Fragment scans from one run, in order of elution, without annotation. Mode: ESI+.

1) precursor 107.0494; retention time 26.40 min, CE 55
Peak m/z	height
51.6895	827
51.7461	833
58.3769	789
58.9183	999
61.9858	941
75.2687	873
75.9208	990

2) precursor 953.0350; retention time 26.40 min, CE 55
Peak m/z	height
90.2310	807
93.6409	872
96.6618	814
113.6290	999
258.1374	890
269.1870	851

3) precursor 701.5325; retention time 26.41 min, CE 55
Peak m/z	height
62.0261	893
105.0980	839
225.8010	894
367.8965	894
598.9111	999

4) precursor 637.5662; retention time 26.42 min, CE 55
Peak m/z	height
52.7707	754
53.2987	713
60.6770	776
105.2261	728
110.9127	776
114.1972	887
137.3414	999
358.9705	951
380.9317	870

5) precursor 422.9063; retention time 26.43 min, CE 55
Peak m/z	height
105.8748	808
157.2011	992
219.8559	999
343.2301	953

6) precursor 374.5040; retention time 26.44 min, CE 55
Peak m/z	height
72.7979	959
82.0156	953
87.0871	820
91.3092	999
152.2136	786
313.6225	909

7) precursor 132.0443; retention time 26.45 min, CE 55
Peak m/z	height
53.6544	792
69.7318	752
71.4995	697
77.7110	779
81.9737	999

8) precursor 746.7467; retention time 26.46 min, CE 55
Peak m/z	height
139.9974	872
188.8229	776
276.1873	840
413.6652	907
499.3134	999
632.7123	786

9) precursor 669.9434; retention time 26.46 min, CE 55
Peak m/z	height
69.9956	887
82.0926	856
151.1449	805
190.9448	849
208.8802	849
441.7749	999
516.8412	921

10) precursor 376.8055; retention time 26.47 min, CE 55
Peak m/z	height
56.0206	779
58.0157	807
81.0578	814
143.1215	899
151.1082	964
330.7394	933
338.3317	999

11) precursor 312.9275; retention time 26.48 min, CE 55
Peak m/z	height
57.1284	970
60.8684	749
68.7994	797
86.6319	827
96.9184	983
139.0232	841
146.5580	994
182.4576	999
246.4494	856

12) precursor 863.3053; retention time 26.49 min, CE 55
Peak m/z	height
66.0834	796
464.6656	999
535.1768	832
537.9338	810
716.2337	986

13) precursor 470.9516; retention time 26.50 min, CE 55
Peak m/z	height
56.0745	687
91.1221	999
353.1173	807
400.0838	814

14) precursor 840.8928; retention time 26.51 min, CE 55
Peak m/z	height
199.7876	762
288.0092	880
313.9986	802
334.2843	999
392.2428	861

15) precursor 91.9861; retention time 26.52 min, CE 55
Peak m/z	height
60.9843	999

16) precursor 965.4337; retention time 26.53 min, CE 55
Peak m/z	height
74.2230	660
75.0942	730
81.0098	740
99.7611	680
118.4068	853
146.6748	721
159.9974	999
282.6432	875

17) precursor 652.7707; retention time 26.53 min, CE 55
Peak m/z	height
54.0259	756
71.0297	918
77.0582	775
153.0324	813
210.0853	904
265.0902	999
273.2551	948

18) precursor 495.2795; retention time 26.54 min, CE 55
Peak m/z	height
50.9495	630
77.0089	764
100.0443	730
122.9726	826
432.6853	999

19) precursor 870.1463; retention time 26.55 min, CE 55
Peak m/z	height
88.0933	785
145.1665	929
180.0249	793
334.1204	834
345.0103	837
598.7023	999
735.2472	933

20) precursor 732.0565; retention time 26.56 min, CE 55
Peak m/z	height
80.5569	806
86.6454	940
92.8107	775
142.1934	841
203.9877	836
233.6258	959
358.9925	999
539.4924	957

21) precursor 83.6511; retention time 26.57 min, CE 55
Peak m/z	height
50.0583	775
56.0145	677
59.0181	768
64.9693	716
70.9590	753
80.9632	784
81.8832	999

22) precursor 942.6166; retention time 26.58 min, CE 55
Peak m/z	height
95.5684	817
107.9815	916
154.2837	899
161.3573	866
578.3395	813
858.3693	999

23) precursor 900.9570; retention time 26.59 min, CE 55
Peak m/z	height
63.7881	788
71.0593	760
87.7212	972
200.9357	999
876.9677	997

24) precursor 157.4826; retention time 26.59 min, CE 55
Peak m/z	height
52.0618	915
84.9347	999
109.0855	996
153.8169	928

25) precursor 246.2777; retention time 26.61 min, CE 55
Peak m/z	height
54.0137	826
78.0193	816
112.0288	913
148.0487	999

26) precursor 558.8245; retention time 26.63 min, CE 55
Peak m/z	height
59.9937	882
69.6526	988
78.7732	926
89.5382	999

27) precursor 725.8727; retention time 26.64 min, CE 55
Peak m/z	height
54.0647	655
63.0258	733
88.0762	788
151.9860	893
275.8179	961
596.7065	999

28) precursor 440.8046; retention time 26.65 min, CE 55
Peak m/z	height
52.0248	682
71.9139	739
270.2431	973
303.2259	999
338.7400	981

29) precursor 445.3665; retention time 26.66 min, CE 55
Peak m/z	height
63.9533	830
103.9380	934
214.9511	920
265.7353	999
294.7595	951

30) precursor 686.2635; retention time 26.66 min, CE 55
Peak m/z	height
57.6006	713
63.2249	710
63.6712	730
66.7428	695
68.7945	714
87.7144	758
93.9541	762
108.5902	798
335.4513	836
387.9924	999

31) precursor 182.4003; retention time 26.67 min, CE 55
Peak m/z	height
55.9243	750
61.7545	830
62.5598	769
76.5673	982
83.1434	837
84.4371	999
88.9117	796
137.6025	874

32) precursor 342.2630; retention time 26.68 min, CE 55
Peak m/z	height
50.9212	622
63.0049	676
111.9312	817
145.1484	999
262.2945	946

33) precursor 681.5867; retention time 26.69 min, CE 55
Peak m/z	height
72.0651	809
87.0550	660
350.3355	785
353.8388	785
415.8210	789
638.7406	999

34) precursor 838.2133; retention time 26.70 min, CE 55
Peak m/z	height
98.0702	751
105.8872	770
281.9940	873
365.9832	892
392.1273	999
452.8664	929
725.4979	839

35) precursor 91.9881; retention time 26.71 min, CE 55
Peak m/z	height
50.8080	764
72.3773	924
73.9222	943
75.7355	999
76.6481	988
82.2983	914
83.2536	879
88.8473	890

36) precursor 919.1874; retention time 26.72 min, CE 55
Peak m/z	height
65.9386	707
75.0314	680
117.0903	788
142.9516	767
168.8608	784
183.8581	905
210.0559	999
398.4811	870
895.3555	978

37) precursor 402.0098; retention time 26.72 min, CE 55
Peak m/z	height
54.9779	745
57.9654	784
115.0669	939
159.0922	999
262.0439	897
334.3521	871

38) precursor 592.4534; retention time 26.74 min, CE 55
Peak m/z	height
167.9156	764
249.8909	880
261.2296	945
303.2951	956
560.1353	999

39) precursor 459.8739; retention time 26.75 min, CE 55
Peak m/z	height
50.0010	641
56.9138	672
179.8209	783
196.1086	859
224.8809	842
415.0509	999

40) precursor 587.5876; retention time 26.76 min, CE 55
Peak m/z	height
68.7567	730
72.8803	719
92.2371	719
139.2100	724
179.7686	748
181.3153	835
201.3153	760
206.5819	794
230.4229	911
312.9790	999

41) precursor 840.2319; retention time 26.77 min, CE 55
Peak m/z	height
77.9457	865
254.2170	999
340.8686	971
401.2041	868
649.6337	895

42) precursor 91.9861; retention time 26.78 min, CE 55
Peak m/z	height
59.4887	872
69.3390	921
82.8052	999

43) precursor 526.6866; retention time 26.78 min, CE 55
Peak m/z	height
52.5549	730
71.3259	924
75.5631	772
108.2087	999
111.4082	904
127.5414	902
152.6011	835
157.8557	952
262.4039	979

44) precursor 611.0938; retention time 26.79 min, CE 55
Peak m/z	height
50.8878	684
50.9873	910
59.2955	845
172.5600	965
178.2625	902
272.7186	999
369.8798	995

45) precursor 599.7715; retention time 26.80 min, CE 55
Peak m/z	height
63.9518	956
78.0763	999
91.1106	849
160.0392	858

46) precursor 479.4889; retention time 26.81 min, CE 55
Peak m/z	height
50.3794	610
52.4842	692
53.5183	679
76.1243	774
88.4034	695
99.4715	782
138.9434	999
240.1252	863
359.3633	791

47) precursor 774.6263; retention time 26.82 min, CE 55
Peak m/z	height
99.1106	801
366.2371	804
574.6088	999
753.2929	909

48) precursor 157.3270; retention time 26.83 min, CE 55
Peak m/z	height
54.4922	811
142.6466	999
153.6555	937

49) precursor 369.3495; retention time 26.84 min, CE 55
Peak m/z	height
55.9875	915
68.0046	959
163.8400	999
246.2307	952
263.3047	907

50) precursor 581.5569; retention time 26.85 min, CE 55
Peak m/z	height
184.0884	701
184.1048	793
237.0886	772
254.9615	759
338.3750	999
445.2834	838

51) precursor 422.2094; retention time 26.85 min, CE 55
Peak m/z	height
66.4069	782
72.0891	738
90.3434	813
129.7460	896
157.2760	852
301.3464	847
322.1577	999

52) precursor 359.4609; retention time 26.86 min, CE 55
Peak m/z	height
83.4201	934
139.9088	939
142.6665	925
147.3764	989
173.7690	999

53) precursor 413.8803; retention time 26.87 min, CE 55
Peak m/z	height
51.1329	640
53.7372	680
64.3820	737
75.2077	762
104.6912	816
160.4357	999
221.1616	763
259.6190	895
315.6035	765
398.3926	772

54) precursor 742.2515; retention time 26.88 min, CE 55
Peak m/z	height
81.9054	762
350.0525	994
456.8943	948
599.9944	999

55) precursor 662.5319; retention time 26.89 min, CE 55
Peak m/z	height
136.1453	879
378.3288	871
475.2302	999
575.7361	988

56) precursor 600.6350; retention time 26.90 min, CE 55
Peak m/z	height
78.5695	763
82.2700	794
82.5616	918
82.8542	816
108.5624	999
110.3248	974
148.5238	874
300.9362	849
390.0823	977
427.1320	848

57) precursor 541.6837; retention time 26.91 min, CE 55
Peak m/z	height
217.8973	945
267.6266	999
518.5821	948

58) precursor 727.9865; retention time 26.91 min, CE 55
Peak m/z	height
146.9734	737
160.8006	770
428.8470	808
457.0691	741
580.5466	741
714.0752	999

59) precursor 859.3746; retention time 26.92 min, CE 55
Peak m/z	height
93.8647	782
208.9316	889
709.6890	971
789.2195	999

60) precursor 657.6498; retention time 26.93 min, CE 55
Peak m/z	height
52.9562	669
153.0754	842
232.1768	790
369.7032	996
405.2852	987
439.2909	999
482.2982	944

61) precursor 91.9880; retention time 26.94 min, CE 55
Peak m/z	height
54.0873	787
61.4297	999
80.7922	956
82.6301	855
88.8091	968

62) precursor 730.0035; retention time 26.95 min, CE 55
Peak m/z	height
106.0613	847
110.0710	825
145.8271	951
242.8777	949
306.7927	879
321.8361	988
381.0368	999

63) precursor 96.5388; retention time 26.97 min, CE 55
Peak m/z	height
57.2168	945
58.5071	848
62.1850	850
73.3000	885
76.8766	999
84.8051	903
91.9847	997

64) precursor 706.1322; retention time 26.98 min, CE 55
Peak m/z	height
112.1461	795
149.8578	821
334.8512	879
452.3894	999
592.1088	909

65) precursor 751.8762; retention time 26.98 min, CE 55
Peak m/z	height
58.2815	800
123.7539	799
134.7280	989
141.6933	836
152.6084	999
155.9413	983
203.3701	941
382.3185	980

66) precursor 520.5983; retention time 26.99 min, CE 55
Peak m/z	height
72.8061	916
91.1301	978
91.1459	859
153.2076	999

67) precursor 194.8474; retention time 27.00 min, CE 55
Peak m/z	height
50.4041	762
52.9793	793
59.9712	777
84.8483	858
182.0581	999

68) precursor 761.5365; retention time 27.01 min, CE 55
Peak m/z	height
70.0737	702
268.2482	938
353.8361	882
366.0396	999
588.4281	863

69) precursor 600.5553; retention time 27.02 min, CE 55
Peak m/z	height
58.9016	767
209.9501	875
358.9474	932
554.7677	999

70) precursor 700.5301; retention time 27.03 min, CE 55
Peak m/z	height
55.0850	647
64.9089	668
138.0560	885
277.7056	713
374.9131	999
437.1948	762
539.3414	923
673.7953	981

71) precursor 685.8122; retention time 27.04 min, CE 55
Peak m/z	height
56.0698	747
60.2955	773
64.4756	851
78.4848	754
132.8409	871
134.4809	765
645.2076	999

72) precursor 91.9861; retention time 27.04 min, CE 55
Peak m/z	height
59.2340	888
64.4366	999
66.7392	782
69.8493	816
70.9908	962
75.1967	827
77.3099	788
84.2687	839
84.2738	922

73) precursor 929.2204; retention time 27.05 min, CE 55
Peak m/z	height
93.9165	765
508.7830	974
566.9496	953
581.9507	999

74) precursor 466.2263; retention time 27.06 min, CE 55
Peak m/z	height
78.9199	766
80.9616	812
82.8662	934
336.0372	999
449.8973	906

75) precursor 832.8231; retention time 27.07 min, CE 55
Peak m/z	height
61.8924	659
481.5711	999
590.6168	911
605.3394	742

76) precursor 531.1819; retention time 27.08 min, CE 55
Peak m/z	height
86.7938	996
116.8298	999
155.6310	929
190.3582	995
229.0177	899
235.4009	945
326.1887	999

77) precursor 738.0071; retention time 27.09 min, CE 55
Peak m/z	height
52.9400	837
74.9177	921
91.9877	859
104.0468	999
143.8339	898
152.9442	879
190.0025	925
235.0933	839
539.6924	889
636.3820	992

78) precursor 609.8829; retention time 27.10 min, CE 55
Peak m/z	height
50.8985	732
67.0846	734
109.8479	899
349.0757	917
542.0897	999

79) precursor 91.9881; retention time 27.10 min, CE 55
Peak m/z	height
54.0472	899
55.6699	881
66.2664	844
70.8818	777
75.2186	881
87.8995	999

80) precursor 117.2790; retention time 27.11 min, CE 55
Peak m/z	height
51.0348	871
70.9687	999
111.9974	940
112.9671	895

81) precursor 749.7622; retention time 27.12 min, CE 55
Peak m/z	height
134.9986	857
331.2545	839
496.7714	961
653.1178	999

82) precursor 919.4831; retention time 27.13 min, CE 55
Peak m/z	height
103.2044	807
103.6485	782
148.9567	764
151.2366	785
269.4299	839
742.8385	826
791.6833	999

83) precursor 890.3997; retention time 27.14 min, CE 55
Peak m/z	height
68.2711	803
80.6309	873
87.4446	870
161.5499	982
220.1516	999
436.5465	919

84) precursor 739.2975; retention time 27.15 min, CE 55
Peak m/z	height
88.0730	800
129.1732	764
276.8164	851
418.8393	816
426.8793	999

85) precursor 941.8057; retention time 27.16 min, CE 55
Peak m/z	height
71.2530	693
83.0721	820
87.4780	661
92.2116	743
136.2662	886
140.8525	745
338.8678	999

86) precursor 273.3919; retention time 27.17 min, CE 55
Peak m/z	height
59.9868	763
94.0096	826
195.7796	999
238.9486	817
252.9956	803

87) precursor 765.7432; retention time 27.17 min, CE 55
Peak m/z	height
70.0421	789
155.0560	810
190.9990	999
206.7649	895
476.0175	861
502.1799	849
543.9123	983

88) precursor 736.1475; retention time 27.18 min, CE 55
Peak m/z	height
81.8938	765
91.9888	794
110.1444	848
164.0043	857
389.2219	907
528.5923	999
568.2968	994

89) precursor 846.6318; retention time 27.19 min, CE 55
Peak m/z	height
59.7048	734
109.2052	842
151.3141	818
249.8296	864
300.2683	940
336.5333	999

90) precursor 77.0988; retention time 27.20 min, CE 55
Peak m/z	height
51.9129	845
57.3067	933
72.2847	999

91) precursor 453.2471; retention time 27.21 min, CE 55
Peak m/z	height
56.0821	621
194.0692	999
212.7698	799
278.9792	982

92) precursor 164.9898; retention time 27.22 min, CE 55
Peak m/z	height
63.0552	681
68.7219	763
75.1374	710
85.3036	701
96.2525	786
109.7037	740
111.8744	999

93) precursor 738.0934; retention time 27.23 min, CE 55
Peak m/z	height
136.1399	829
224.9245	880
585.9068	848
657.4319	999

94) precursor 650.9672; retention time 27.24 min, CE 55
Peak m/z	height
70.1573	884
70.2760	856
131.8502	919
168.8249	936
190.3129	999

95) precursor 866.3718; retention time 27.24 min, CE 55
Peak m/z	height
408.9785	901
436.7686	999
437.2095	855
855.1194	724

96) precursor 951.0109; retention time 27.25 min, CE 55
Peak m/z	height
91.8188	765
154.3446	755
196.9140	999
289.5397	886
309.1503	799
312.5359	773
489.8286	722

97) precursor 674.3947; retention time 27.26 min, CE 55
Peak m/z	height
79.9983	700
82.0190	875
93.8869	766
118.0087	754
162.0826	972
195.2456	846
653.3178	920
661.7116	999

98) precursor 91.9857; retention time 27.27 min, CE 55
Peak m/z	height
53.4868	777
58.6388	942
60.2334	832
64.8439	880
72.1541	856
78.3768	943
83.5782	915
88.1358	999

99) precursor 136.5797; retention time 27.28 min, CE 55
Peak m/z	height
53.5388	713
54.3141	821
63.0503	817
63.3946	751
75.2917	855
79.3406	727
82.5037	807
85.3008	721
98.3616	999
99.5627	953

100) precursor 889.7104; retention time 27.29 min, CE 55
Peak m/z	height
83.3152	999
88.6688	893
127.6550	906
273.0150	904

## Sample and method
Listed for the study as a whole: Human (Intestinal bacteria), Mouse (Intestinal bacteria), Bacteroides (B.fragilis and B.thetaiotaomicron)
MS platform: Thermo Q-Exactive HF
Sample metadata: time: 24 h; treatment: 13C-labelled inulin tracer; material: microbial cells; method: Fmoc-derivatization-LC-HRMS; sample source: mouse feces
Project: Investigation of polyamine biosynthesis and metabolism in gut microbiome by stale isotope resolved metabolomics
